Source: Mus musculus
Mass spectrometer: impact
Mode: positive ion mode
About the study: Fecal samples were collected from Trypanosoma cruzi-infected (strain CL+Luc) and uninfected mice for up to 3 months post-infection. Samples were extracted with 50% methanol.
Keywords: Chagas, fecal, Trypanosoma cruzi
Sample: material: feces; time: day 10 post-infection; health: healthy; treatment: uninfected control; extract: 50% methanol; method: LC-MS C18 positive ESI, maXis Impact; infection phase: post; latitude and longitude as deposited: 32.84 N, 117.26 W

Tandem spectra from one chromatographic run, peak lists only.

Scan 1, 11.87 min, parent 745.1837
large (30-100%)	725.837; 745.183
medium (5-30%)	409.272; 438.293; 447.294; 467.314; 496.334; 525.352; 725.499; 726.169; 726.504; 737.504
small (0-5%)	117.096; 175.138; 186.128; 233.179; 313.200; 351.229; 371.245; 380.249; 380.749; 389.255; 409.771; 438.792; 467.813; 496.835; 505.336; 525.850; 554.373; 554.877; 563.379; 583.396; 621.422; 679.462; 726.839; 741.512

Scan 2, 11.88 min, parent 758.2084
large (30-100%)	117.096; 175.138; 186.128; 233.178; 375.241; 380.248; 389.253; 402.264; 409.267; 431.282; 431.786; 433.278; 438.291; 447.292; 460.304; 460.808; 467.312; 489.323; 489.830; 496.336; 496.836; 505.336; 518.344; 525.353; 547.363; 549.358; 554.376; 554.876; 563.376; 607.402; 621.421; 665.443; 679.463; 723.487; 737.503; 740.509

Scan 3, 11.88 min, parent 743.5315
large (30-100%)	725.500; 725.835; 740.177; 740.510; 740.846; 741.179
medium (5-30%)	117.097; 175.138; 186.129; 233.179; 313.201; 380.251; 389.254; 409.271; 409.772; 438.289; 438.790; 447.292; 467.312; 467.814; 496.332; 496.837; 505.336; 525.353; 554.374; 554.880; 563.377; 621.422; 679.463; 726.165; 726.509; 737.501; 738.504; 740.248; 740.753; 741.509

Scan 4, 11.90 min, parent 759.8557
large (30-100%)	759.855
small (0-5%)	117.096; 175.137; 375.235; 380.247; 389.253; 402.260; 409.269; 431.283; 431.781; 433.280; 438.289; 447.294; 460.300; 460.803; 467.311; 467.814; 489.321; 489.825; 496.330; 505.333; 518.344; 518.846; 525.350; 547.365; 547.865; 549.364; 554.373; 563.374; 576.384; 607.403; 621.422; 665.445; 679.460; 723.484; 737.501

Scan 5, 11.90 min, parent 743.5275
large (30-100%)	389.252; 409.268; 438.291; 447.293; 467.310; 496.333; 525.352; 725.498; 725.831; 737.499; 740.174; 740.507; 740.846
medium (5-30%)	99.086; 117.095; 175.137; 186.127; 215.151; 371.241; 380.247; 438.791; 467.810; 496.834; 505.335; 525.856; 554.374; 554.876; 563.376; 583.391; 621.420; 679.457; 726.168; 738.502; 740.247; 741.175; 741.509

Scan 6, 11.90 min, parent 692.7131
large (30-100%)	692.714
medium (5-30%)	447.298; 467.307; 525.352; 554.374
small (0-5%)	117.095; 133.091; 175.136; 226.956; 409.268; 432.272; 446.283; 460.305; 467.810; 468.299; 475.303; 490.309; 496.330; 497.321; 505.323; 518.347; 525.853; 547.362; 555.368; 563.367; 583.388; 585.370; 635.421; 643.417; 679.460; 681.457; 689.453; 690.452

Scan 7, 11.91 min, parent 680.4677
large (30-100%)	677.414; 677.462; 677.947; 678.208; 678.446; 680.469
medium (5-30%)	117.097; 133.090; 381.236; 395.251; 403.247; 433.283; 438.286; 446.285; 468.300; 482.313; 483.316; 496.338; 497.826; 504.332; 526.342; 541.354; 554.372; 555.862; 562.869; 563.371; 606.402; 613.403; 671.461; 676.965; 677.215; 677.709; 678.697; 678.947

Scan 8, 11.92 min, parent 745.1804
large (30-100%)	745.179
medium (5-30%)	117.096; 409.269; 438.290; 447.293; 467.310; 496.331; 525.352; 679.458; 725.497; 725.830; 737.500
small (0-5%)	99.085; 157.126; 175.137; 186.127; 313.201; 351.229; 371.243; 380.245; 389.253; 409.770; 438.790; 467.811; 496.832; 505.333; 525.851; 554.372; 563.378; 583.393; 583.896; 621.417; 680.459; 726.165; 726.498; 738.503

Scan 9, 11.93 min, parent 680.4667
large (30-100%)	117.095; 133.090; 417.264; 505.328; 584.386; 677.410; 677.720; 677.956; 678.203; 678.414; 678.456; 680.462
medium (5-30%)	175.138; 410.257; 438.292; 439.281; 446.290; 453.293; 467.311; 475.306; 477.303; 482.318; 504.331; 512.325; 525.861; 526.339; 533.343; 548.357; 555.864; 562.372; 591.388; 623.398; 628.411; 676.959

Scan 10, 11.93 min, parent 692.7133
large (30-100%)	692.712
medium (5-30%)	409.269; 467.308; 496.327; 525.854; 689.447
small (0-5%)	117.095; 175.136; 313.199; 380.250; 389.255; 417.267; 431.279; 438.282; 438.788; 447.294; 453.297; 460.303; 460.809; 489.319; 496.831; 497.331; 511.339; 525.358; 547.364; 554.370; 554.880; 563.368; 612.417; 679.461; 681.457; 690.463

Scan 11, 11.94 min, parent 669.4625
large (30-100%)	665.956; 666.203; 666.457; 666.711; 666.950; 667.196; 667.450; 667.697
medium (5-30%)	87.050; 158.968; 175.136; 226.954; 381.238; 410.258; 417.267; 424.272; 446.289; 453.300; 482.815; 496.333; 497.324; 526.357; 533.343; 540.354; 562.366; 584.392; 667.115; 667.790; 667.951

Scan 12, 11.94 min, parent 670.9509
large (30-100%)	670.949
medium (5-30%)	395.250; 405.244; 424.272; 432.274; 446.283; 475.305; 482.313; 504.833; 526.342; 540.355; 667.453; 667.696; 669.429
small (0-5%)	87.048; 99.085; 115.081; 359.222; 403.252; 409.267; 410.260; 439.282; 467.304; 489.315; 511.333; 548.355; 583.395; 584.390; 591.398; 593.392; 620.407; 620.917; 649.429; 667.943; 668.113; 668.454

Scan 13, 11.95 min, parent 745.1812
large (30-100%)	745.182
medium (5-30%)	380.249; 409.270; 438.290; 447.294; 467.311; 496.332; 505.335; 525.354; 621.419; 737.501
small (0-5%)	117.096; 175.137; 186.129; 233.179; 351.227; 371.242; 380.749; 389.254; 409.771; 438.792; 467.813; 496.833; 525.854; 554.373; 554.874; 563.379; 583.394; 583.897; 612.414; 679.462; 680.465; 725.500; 725.834; 726.170; 738.505

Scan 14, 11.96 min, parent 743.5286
large (30-100%)	117.096; 157.109; 175.137; 186.129; 233.178; 313.203; 351.227; 380.250; 380.750; 389.254; 409.269; 409.772; 438.290; 438.793; 447.296; 467.312; 467.814; 496.332; 496.834; 505.335; 525.353; 525.856; 554.375; 554.875; 563.379; 583.393; 612.419; 621.418; 679.461; 725.833; 737.503; 738.504; 740.172; 740.243; 740.503; 740.845

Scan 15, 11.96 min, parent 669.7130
large (30-100%)	226.954; 511.339; 666.206; 666.458; 666.706; 666.951; 667.203; 667.449; 667.698
medium (5-30%)	158.967; 177.117; 417.270; 432.271; 439.283; 446.292; 447.298; 453.292; 490.320; 505.329; 519.840; 526.346; 533.859; 569.376; 577.382; 606.397; 609.386; 613.412; 665.961; 667.127; 667.947

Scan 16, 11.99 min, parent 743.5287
large (30-100%)	117.096; 175.137; 186.129; 351.227; 371.245; 380.249; 389.252; 409.269; 438.290; 438.791; 447.295; 467.311; 467.812; 496.334; 496.835; 505.336; 525.354; 554.374; 554.878; 563.377; 583.395; 621.420; 679.460; 680.465; 737.503; 738.504; 740.244; 740.503
medium (5-30%)	157.126; 233.177; 313.202; 409.770; 525.854; 583.896; 612.414; 740.750

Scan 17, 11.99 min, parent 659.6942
large (30-100%)	659.695
medium (5-30%)	656.195; 656.441; 656.694; 656.946
small (0-5%)	117.097; 175.139; 226.951; 388.242; 409.264; 410.265; 424.277; 424.774; 431.280; 438.291; 439.277; 446.287; 453.293; 460.310; 467.306; 475.311; 475.813; 477.305; 482.316; 496.337; 497.323; 504.323; 511.340; 526.352; 533.346; 540.354; 555.372; 569.380; 645.192; 657.192

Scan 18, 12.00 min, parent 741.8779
large (30-100%)	117.096; 175.137; 186.128; 351.228; 380.247; 389.252; 409.269; 438.290; 438.792; 447.294; 467.311; 467.813; 496.332; 496.834; 505.335; 525.353; 525.855; 554.373; 563.376; 583.395; 621.418; 679.460; 737.501; 738.508; 740.248
medium (5-30%)	157.108; 215.150; 233.177; 313.201; 371.243; 409.772; 526.355; 554.876; 612.415; 680.463; 739.993

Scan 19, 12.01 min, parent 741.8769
large (30-100%)	117.096; 175.137; 186.129; 351.227; 380.247; 389.253; 409.269; 438.291; 438.793; 447.294; 467.311; 467.813; 496.333; 496.832; 505.337; 525.353; 525.855; 554.375; 554.875; 563.378; 583.395; 621.420; 679.461; 737.503; 738.508; 740.245
medium (5-30%)	157.109; 233.179; 313.202; 371.243; 380.753; 409.772; 583.896; 612.418; 680.464; 739.995

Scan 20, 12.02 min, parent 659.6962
large (30-100%)	659.695
medium (5-30%)	656.194; 656.439
small (0-5%)	99.087; 133.091; 177.117; 216.925; 226.955; 388.248; 389.255; 391.231; 402.264; 405.247; 410.259; 424.273; 438.289; 438.792; 439.284; 445.286; 446.298; 447.297; 453.294; 468.301; 475.311; 482.317; 489.311; 511.332; 525.850; 526.339; 533.352; 540.361; 569.377; 598.396; 620.916; 656.698

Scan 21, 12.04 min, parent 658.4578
large (30-100%)	117.097; 175.140; 226.959; 388.253; 446.283; 475.313; 655.944; 656.190; 656.441; 656.693
medium (5-30%)	133.090; 380.251; 402.267; 417.267; 424.781; 431.286; 439.288; 446.794; 447.296; 453.294; 460.812; 467.307; 468.299; 490.318; 505.337; 511.339; 511.840; 526.348; 533.353; 540.354; 540.866; 554.371

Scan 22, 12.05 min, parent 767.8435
large (30-100%)	744.851; 745.186; 745.520; 745.853
medium (5-30%)	226.954; 746.189; 746.527; 764.188; 764.528; 764.858
small (0-5%)	117.100; 158.968; 313.204; 380.758; 402.259; 424.280; 453.299; 482.320; 540.361; 709.477; 723.486; 729.482; 729.752; 737.497; 744.169; 744.706; 745.043; 745.347; 745.720; 746.860; 764.769; 765.019; 765.181; 765.269; 765.515; 766.019

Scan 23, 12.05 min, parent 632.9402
large (30-100%)	226.956; 631.403
medium (5-30%)	99.087; 117.096; 157.134; 158.970; 186.129; 313.200; 322.208; 377.219; 381.251; 403.255; 409.278; 438.297; 438.798; 447.290; 467.315; 467.808; 496.328; 505.338; 518.344; 525.342; 548.363; 554.872; 563.385; 577.378; 609.391; 612.413; 621.421

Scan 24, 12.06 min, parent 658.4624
large (30-100%)	117.096; 175.138; 226.956; 388.248; 395.253; 402.258; 409.273; 417.271; 424.277; 446.290; 447.292; 453.301; 467.311; 468.307; 475.314; 477.312; 482.820; 496.331; 496.834; 504.331; 505.336; 525.356; 526.344; 540.365; 554.375; 555.367; 576.391; 612.419; 621.422; 627.422; 655.938; 656.191; 656.448; 656.701

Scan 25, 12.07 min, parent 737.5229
large (30-100%)	115.081; 117.096; 157.109; 157.127; 175.139; 186.129; 233.180; 380.252; 389.256; 409.272; 438.292; 447.296; 467.313; 496.336; 496.834; 505.337; 525.355; 554.374; 563.378; 583.398; 621.423; 679.464
medium (5-30%)	87.050; 99.087; 108.092; 313.203; 331.212; 351.231; 409.774; 429.287; 467.815; 506.344; 525.854; 554.878; 612.416; 622.428

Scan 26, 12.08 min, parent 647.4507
large (30-100%)	644.933; 645.190; 645.442; 645.690
medium (5-30%)	117.095; 186.132; 216.929; 226.956; 389.256; 402.261; 409.270; 417.262; 417.774; 419.267; 424.273; 439.287; 446.294; 453.297; 482.310; 489.331; 504.329; 525.352; 533.353; 576.391; 579.383; 612.925; 645.117; 645.938

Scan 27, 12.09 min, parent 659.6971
large (30-100%)	659.697
small (0-5%)	99.085; 115.081; 117.097; 133.091; 175.136; 389.253; 391.231; 395.251; 409.270; 417.270; 438.291; 447.296; 460.302; 467.312; 475.309; 482.314; 489.327; 490.318; 504.337; 511.344; 525.358; 526.350; 533.349; 540.353; 547.359; 554.375; 569.384; 569.877; 570.877; 576.390; 577.374; 584.389; 598.391; 605.405; 656.436

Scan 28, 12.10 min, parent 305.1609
large (30-100%)	305.162
medium (5-30%)	212.240; 303.141

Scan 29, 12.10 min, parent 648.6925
large (30-100%)	648.690
medium (5-30%)	117.095; 645.182; 645.436
small (0-5%)	226.955; 359.226; 388.247; 395.259; 402.262; 410.264; 417.263; 424.281; 431.782; 446.287; 453.291; 467.313; 468.308; 482.312; 489.326; 496.333; 504.335; 505.332; 519.336; 525.349; 562.375; 569.384; 583.400; 593.387; 621.422; 634.433; 637.428; 646.431; 646.933

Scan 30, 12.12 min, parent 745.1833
large (30-100%)	745.184
medium (5-30%)	389.255; 409.271; 438.291; 447.296; 467.312; 496.333; 505.337; 525.354; 621.421; 679.462; 737.505
small (0-5%)	99.086; 117.096; 157.108; 157.126; 175.138; 186.129; 233.178; 313.203; 351.229; 371.243; 380.250; 409.773; 438.793; 467.815; 496.835; 525.855; 554.375; 554.876; 563.380; 583.396; 583.897; 612.419; 680.464; 738.508

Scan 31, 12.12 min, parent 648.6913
large (30-100%)	648.690
medium (5-30%)	117.097
small (0-5%)	133.091; 175.139; 186.130; 226.955; 361.224; 389.255; 409.274; 417.274; 419.264; 424.275; 433.283; 438.290; 447.301; 453.299; 453.799; 460.305; 467.311; 482.323; 489.323; 497.327; 504.327; 511.336; 525.347; 547.365; 562.377; 563.381; 569.383; 593.392; 598.405; 620.415; 645.190; 645.438; 645.686; 646.432

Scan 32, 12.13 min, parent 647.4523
large (30-100%)	99.087; 226.958; 388.247; 409.272; 417.273; 431.285; 438.289; 475.306; 482.317; 496.333; 511.339; 525.355; 548.359; 555.375; 562.378; 563.380; 644.929; 645.189; 645.442
medium (5-30%)	395.259; 432.276; 446.287; 453.300; 518.346; 526.341; 554.872; 583.391; 584.893; 598.408; 606.404

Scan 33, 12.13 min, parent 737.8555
large (30-100%)	99.086; 115.081; 117.096; 157.128; 175.137; 186.128; 233.178; 371.244; 380.249; 389.255; 409.271; 438.291; 447.295; 467.313; 467.815; 496.332; 505.337; 525.356; 554.375; 563.379; 583.397; 621.420; 679.461
medium (5-30%)	157.110; 291.221; 313.202; 331.212; 351.229; 380.753; 409.773; 429.287; 438.797; 496.834; 525.854; 612.419; 680.469

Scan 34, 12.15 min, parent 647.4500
large (30-100%)	117.095; 233.178; 374.226; 380.248; 402.262; 405.244; 409.271; 419.263; 424.278; 431.280; 438.286; 453.300; 460.303; 467.313; 467.812; 475.310; 482.318; 489.324; 491.321; 493.306; 496.330; 511.337; 519.831; 525.350; 525.856; 562.375; 563.366; 569.383; 583.893; 637.418; 644.936; 645.184; 645.439
medium (5-30%)	548.360

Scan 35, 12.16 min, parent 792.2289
large (30-100%)	99.087; 117.097; 157.126; 175.136; 233.180; 389.253; 395.253; 409.271; 419.265; 424.274; 438.289; 447.294; 453.297; 467.311; 482.318; 496.332; 505.337; 511.337; 569.379; 651.432; 679.461; 709.467; 737.505; 744.845; 745.181; 745.515; 767.511
medium (5-30%)	108.092; 477.308; 511.841; 525.351; 535.345; 540.355; 554.375; 563.377; 569.884

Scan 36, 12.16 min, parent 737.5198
large (30-100%)	99.086; 108.091; 117.096; 157.109; 157.126; 175.137; 186.129; 233.179; 351.228; 380.250; 389.255; 409.270; 438.290; 447.295; 467.312; 467.813; 496.333; 505.337; 525.354; 554.375; 563.378; 621.419; 679.463
medium (5-30%)	87.050; 115.081; 313.201; 331.213; 371.245; 438.796; 496.832; 525.856; 564.382; 583.396; 680.463; 718.233; 735.449

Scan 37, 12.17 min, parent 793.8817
large (30-100%)	793.880
medium (5-30%)	482.318; 745.180
small (0-5%)	99.086; 117.096; 157.127; 175.137; 186.128; 380.251; 395.254; 395.753; 409.269; 419.260; 424.273; 438.289; 447.293; 453.296; 467.309; 496.332; 505.338; 511.340; 525.354; 540.359; 540.862; 554.374; 563.379; 569.379; 583.393; 598.401; 621.419; 679.462; 709.467; 737.504; 744.848; 745.522; 767.512

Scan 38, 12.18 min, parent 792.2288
large (30-100%)	99.086; 117.096; 157.127; 175.138; 186.128; 233.179; 361.221; 389.255; 395.254; 409.272; 419.262; 424.274; 438.289; 447.299; 453.296; 453.800; 467.313; 477.304; 482.318; 496.332; 505.337; 511.337; 535.347; 540.360; 554.378; 569.380; 621.424; 627.424; 651.433; 679.465; 709.476; 737.506; 744.844; 745.182; 745.515; 767.512

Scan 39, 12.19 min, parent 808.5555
large (30-100%)	808.556
medium (5-30%)	446.287
small (0-5%)	99.086; 117.095; 157.108; 157.128; 175.137; 186.130; 388.249; 389.257; 405.246; 409.269; 417.271; 438.288; 447.297; 467.314; 467.809; 475.311; 475.812; 489.325; 496.336; 496.833; 504.329; 505.338; 525.355; 533.349; 554.383; 562.373; 563.374; 591.394; 620.416; 679.455; 695.449; 737.496; 753.497; 795.536

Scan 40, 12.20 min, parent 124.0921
large (30-100%)	124.092
medium (5-30%)	83.066; 107.065; 108.070; 121.094; 122.101

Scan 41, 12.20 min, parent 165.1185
large (30-100%)	107.066; 124.092
medium (5-30%)	83.068; 148.092; 163.105
small (0-5%)	108.069; 125.083

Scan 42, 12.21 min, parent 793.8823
large (30-100%)	793.883
medium (5-30%)	745.185
small (0-5%)	99.087; 117.097; 157.128; 175.139; 186.128; 366.234; 380.250; 389.255; 395.255; 409.271; 424.274; 438.288; 447.297; 453.298; 467.313; 482.315; 496.332; 496.832; 505.335; 511.339; 525.353; 535.346; 540.366; 563.382; 569.379; 569.884; 598.397; 651.431; 679.467; 709.469; 737.511; 744.844; 745.514; 767.514

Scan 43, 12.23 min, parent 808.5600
large (30-100%)	808.558
medium (5-30%)	99.085; 115.082; 191.133; 475.314
small (0-5%)	117.095; 157.128; 175.140; 206.148; 226.954; 359.226; 380.244; 388.246; 389.253; 409.266; 409.776; 417.268; 438.288; 447.296; 467.314; 467.813; 475.814; 496.327; 504.330; 505.331; 511.344; 521.332; 525.346; 525.849; 533.341; 533.848; 554.380; 695.451; 728.503; 737.507; 795.548
